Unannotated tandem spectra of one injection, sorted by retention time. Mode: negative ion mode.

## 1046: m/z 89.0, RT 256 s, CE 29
# m/z;int
87.9;97
88.8;999

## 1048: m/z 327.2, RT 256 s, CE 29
# m/z;int
137.1;28
155.1;33
171.1;999
172.0;67
182.9;82
197.0;24
200.2;43
201.1;261
202.1;24
209.0;32
210.5;25
211.1;132
212.2;22
213.1;107
221.2;61
229.1;287
230.1;31
239.1;108
247.2;34
269.1;25
273.1;108
291.1;466
292.2;91
309.1;803
310.2;71

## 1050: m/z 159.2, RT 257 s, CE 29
# m/z;int
114.9;122
159.1;999

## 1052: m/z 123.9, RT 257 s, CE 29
# m/z;int
59.8;47
61.7;883
78.8;95
79.7;518
90.8;158
97.0;34
103.8;58
104.9;134
109.0;27
123.7;999

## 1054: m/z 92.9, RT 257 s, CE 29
# m/z;int
91.9;133
92.8;999

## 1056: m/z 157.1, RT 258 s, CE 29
# m/z;int
111.9;7
112.9;21
114.9;7
139.0;11
157.0;999

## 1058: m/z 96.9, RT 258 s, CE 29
# m/z;int
52.6;42
96.8;999

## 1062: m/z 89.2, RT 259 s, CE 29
# m/z;int
88.0;90
88.8;999
89.7;57

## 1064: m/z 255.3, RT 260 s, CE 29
# m/z;int
80.6;37
128.8;16
142.1;35
156.9;18
161.1;11
167.1;44
171.0;16
179.0;44
180.5;16
185.1;44
195.2;30
196.9;42
200.2;11
207.1;14
209.8;23
210.9;188
212.0;127
213.1;32
218.9;39
222.2;23
223.9;18
225.7;36
227.8;275
228.9;28
232.1;46
236.0;134
237.2;460
238.0;75
239.1;12
240.0;12
241.0;33
242.6;79
243.3;41
253.2;26
255.2;999

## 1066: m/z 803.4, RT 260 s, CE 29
# m/z;int
727.4;85
728.5;31
771.4;999
772.5;370

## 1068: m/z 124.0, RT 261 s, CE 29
# m/z;int
59.7;29
61.8;850
78.2;94
79.6;707
90.7;154
92.2;34
96.8;55
103.8;33
104.9;28
105.9;39
121.7;32
123.9;999

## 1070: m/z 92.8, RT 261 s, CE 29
# m/z;int
91.8;109
92.9;999

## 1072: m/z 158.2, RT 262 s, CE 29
# m/z;int
112.9;5
158.1;999

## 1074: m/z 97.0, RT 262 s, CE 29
# m/z;int
52.7;26
96.7;999

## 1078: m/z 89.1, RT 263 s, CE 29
# m/z;int
87.8;79
88.7;999

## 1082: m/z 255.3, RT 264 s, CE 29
# m/z;int
83.6;24
96.9;49
100.9;38
101.8;27
153.0;61
156.0;50
162.1;70
169.0;83
179.0;163
180.0;25
181.0;130
192.4;90
193.1;67
193.8;26
197.1;37
198.1;43
199.0;23
201.1;60
209.1;234
210.2;196
211.0;518
212.0;120
214.1;21
223.0;103
224.9;152
226.1;53
227.1;146
228.0;255
228.9;31
236.1;55
237.0;914
238.0;262
239.3;21
240.2;31
248.1;87
255.3;999

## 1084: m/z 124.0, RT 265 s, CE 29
# m/z;int
59.8;36
61.8;860
79.7;561
90.7;124
91.8;24
92.7;23
96.8;27
104.0;18
104.9;106
105.9;40
124.0;999

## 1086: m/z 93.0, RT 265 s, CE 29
# m/z;int
62.0;1
92.8;999

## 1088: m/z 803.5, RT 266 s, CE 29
# m/z;int
771.5;999
772.5;139

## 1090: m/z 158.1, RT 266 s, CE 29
# m/z;int
157.1;240
158.0;999

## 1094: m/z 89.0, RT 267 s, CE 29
# m/z;int
61.0;1
70.9;1
75.9;1
88.7;999

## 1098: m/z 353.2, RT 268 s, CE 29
# m/z;int
125.0;994
126.0;48
136.9;231
139.2;20
150.9;78
152.0;30
153.1;59
177.1;31
181.0;47
190.9;54
193.0;61
194.1;132
195.0;928
196.0;90
203.1;42
213.0;25
221.1;106
239.1;67
251.1;48
252.1;91
273.2;25
291.1;120
309.2;999
310.3;122
334.2;73
335.2;114

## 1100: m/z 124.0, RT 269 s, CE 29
# m/z;int
59.8;27
61.8;556
68.8;33
79.0;95
79.8;316
80.8;34
90.7;116
97.0;31
103.9;30
104.8;63
109.0;15
123.9;999

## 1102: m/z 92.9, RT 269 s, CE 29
# m/z;int
91.8;129
92.9;999

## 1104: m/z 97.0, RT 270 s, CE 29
# m/z;int
52.8;31
66.9;3
96.6;999

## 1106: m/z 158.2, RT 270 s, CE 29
# m/z;int
113.0;7
138.9;6
158.1;999

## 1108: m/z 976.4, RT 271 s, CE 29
# m/z;int
403.4;336
533.6;294
635.4;352
694.0;111
775.5;161
776.4;306
793.4;318
816.1;293
840.5;458
874.7;105
875.6;155
885.6;140
913.3;376
915.7;338
926.5;72
930.9;215
943.9;999
945.2;311
953.2;501
958.5;694
959.4;368

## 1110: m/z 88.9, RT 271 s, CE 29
# m/z;int
70.9;1
88.8;999

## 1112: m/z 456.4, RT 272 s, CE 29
# m/z;int
131.9;30
297.3;148
298.4;25
340.5;601
341.4;999
342.4;166
412.4;455
413.5;147
438.3;53

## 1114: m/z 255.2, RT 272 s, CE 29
# m/z;int
79.8;19
81.6;12
82.9;35
119.0;17
126.9;35
133.1;22
143.0;14
154.8;20
167.1;15
169.9;11
171.7;17
183.0;48
186.1;14
190.0;80
192.0;33
195.2;28
196.8;12
209.1;29
209.9;22
211.1;283
212.2;116
213.1;18
223.0;93
224.7;33
225.9;28
227.1;18
227.9;66
233.0;58
235.1;44
235.9;165
237.2;392
238.0;93
239.3;94
240.1;18
241.0;57
255.2;999

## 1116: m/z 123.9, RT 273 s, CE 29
# m/z;int
59.8;87
61.8;585
78.4;40
79.7;481
81.0;15
90.7;139
94.9;21
96.9;76
104.8;94
106.9;21
108.8;37
123.9;999

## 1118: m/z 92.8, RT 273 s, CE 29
# m/z;int
60.9;3
72.9;8
92.8;999

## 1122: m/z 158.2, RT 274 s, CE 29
# m/z;int
113.0;9
114.1;5
129.0;5
138.9;7
158.1;999

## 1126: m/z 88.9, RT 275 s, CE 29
# m/z;int
88.0;130
88.8;999

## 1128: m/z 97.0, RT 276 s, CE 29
# m/z;int
52.7;29
96.8;999

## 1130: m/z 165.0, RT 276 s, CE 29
# m/z;int
60.9;80
70.7;46
71.8;59
72.9;73
73.8;330
74.9;227
75.8;85
82.6;41
83.9;66
86.8;168
87.9;52
92.7;346
99.9;105
100.8;383
101.8;292
102.9;165
104.0;57
117.8;188
118.9;65
120.1;132
120.9;446
122.0;112
129.8;41
131.8;186
132.8;564
134.0;182
134.9;124
135.9;377
136.9;999
138.1;43
146.3;164
146.9;683
148.0;187
148.9;937
149.9;151
165.0;770

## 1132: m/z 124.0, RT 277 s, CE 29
# m/z;int
59.8;45
61.8;705
78.3;44
79.6;423
90.7;257
92.9;18
95.0;19
96.9;126
104.0;38
104.7;59
123.8;999

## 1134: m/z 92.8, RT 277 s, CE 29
# m/z;int
73.0;8
92.9;999

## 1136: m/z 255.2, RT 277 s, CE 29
# m/z;int
88.9;64
111.8;20
123.5;40
124.9;22
141.0;37
152.7;15
155.0;43
164.9;36
170.8;66
174.5;26
181.0;27
181.9;29
193.0;13
194.7;13
196.4;93
197.3;68
201.9;23
208.1;79
209.2;30
210.0;39
211.2;336
212.9;77
215.0;13
222.1;23
222.8;48
225.2;24
226.0;39
227.1;28
229.0;23
234.4;68
236.3;166
237.3;430
238.2;127
239.2;35
240.9;34
255.2;999

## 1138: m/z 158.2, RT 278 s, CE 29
# m/z;int
112.9;10
158.0;999

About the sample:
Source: Nicotiana tabacum
Strain: White Burley
Material: leaf
Method: LC-MS negative ion mode, Thermo LTQ
Study: M-CMV infected Nicotiana tabacum
